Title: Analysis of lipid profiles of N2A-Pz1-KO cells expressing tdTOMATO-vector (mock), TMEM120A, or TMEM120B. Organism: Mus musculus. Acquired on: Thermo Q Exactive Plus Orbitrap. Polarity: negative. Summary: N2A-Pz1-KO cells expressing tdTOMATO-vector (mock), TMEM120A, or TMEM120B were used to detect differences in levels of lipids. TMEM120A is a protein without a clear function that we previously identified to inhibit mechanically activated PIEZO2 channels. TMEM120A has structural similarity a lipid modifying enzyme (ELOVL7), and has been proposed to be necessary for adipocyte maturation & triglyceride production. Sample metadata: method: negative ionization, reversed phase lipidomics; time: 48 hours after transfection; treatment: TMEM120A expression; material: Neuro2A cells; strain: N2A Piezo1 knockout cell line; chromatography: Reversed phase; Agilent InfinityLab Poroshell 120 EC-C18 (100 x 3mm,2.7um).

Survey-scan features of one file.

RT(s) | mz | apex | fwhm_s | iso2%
531 | 761.3128 | 1.4e5 | 9 | -
531 | 1045.6490 | 1.2e5 | 10 | -
531 | 614.3461 | 1.2e5 | 13 | -
531 | 539.3176 | 1.0e5 | 15 | -
531 | 341.2061 | 8.8e4 | 7 | -
531 | 843.3171 | 8.1e4 | 5 | -
531 | 383.1687 | 5.4e4 | 12 | -
531 | 533.2878 | 5.3e4 | 14 | -
531 | 704.3120 | 5.1e4 | 12 | -
532 | 313.2382 | 1.1e5 | 24 | -
532 | 1090.6247 | 1.1e5 | 7 | -
532 | 233.0452 | 6.1e4 | 24 | -
532 | 426.1894 | 5.0e4 | 22 | -
532 | 1015.6031 | 5.5e4 | 9 | -
533 | 513.3097 | 1.8e5 | 11 | -
533 | 392.2570 | 6.2e4 | 7 | -
533 | 253.2171 | 4.8e4 | 16 | -
534 | 227.0539 | 2.7e5 | 12 | -
534 | 263.0342 | 2.5e5 | 40 | -
534 | 478.2935 | 2.3e5 | 15 | -
534 | 304.2030 | 1.5e5 | 12 | -
534 | 278.1840 | 1.2e5 | 11 | -
534 | 309.1453 | 1.1e5 | 14 | -
534 | 557.3361 | 1.0e5 | 8 | -
534 | 252.9978 | 5.6e4 | 22 | -
534 | 301.2382 | 5.5e4 | 15 | -
534 | 762.3161 | 5.0e4 | 15 | -
534 | 475.2655 | 3.2e5 | 16 | -
534 | 943.5832 | 1.6e5 | 8 | -
534 | 626.2683 | 1.5e5 | 11 | -
534 | 409.2589 | 1.0e5 | 13 | -
534 | 478.2834 | 6.7e4 | 6 | -
534 | 471.2622 | 5.1e4 | 3 | -
535 | 421.2027 | 1.4e5 | 15 | -
535 | 426.2608 | 1.2e5 | 10 | -
535 | 306.0448 | 6.9e4 | 13 | -
535 | 610.3078 | 4.8e4 | 7 | -
535 | 277.1443 | 3.6e5 | 12 | -
535 | 469.2836 | 2.9e5 | 12 | -
535 | 628.3826 | 7.5e4 | 10 | -
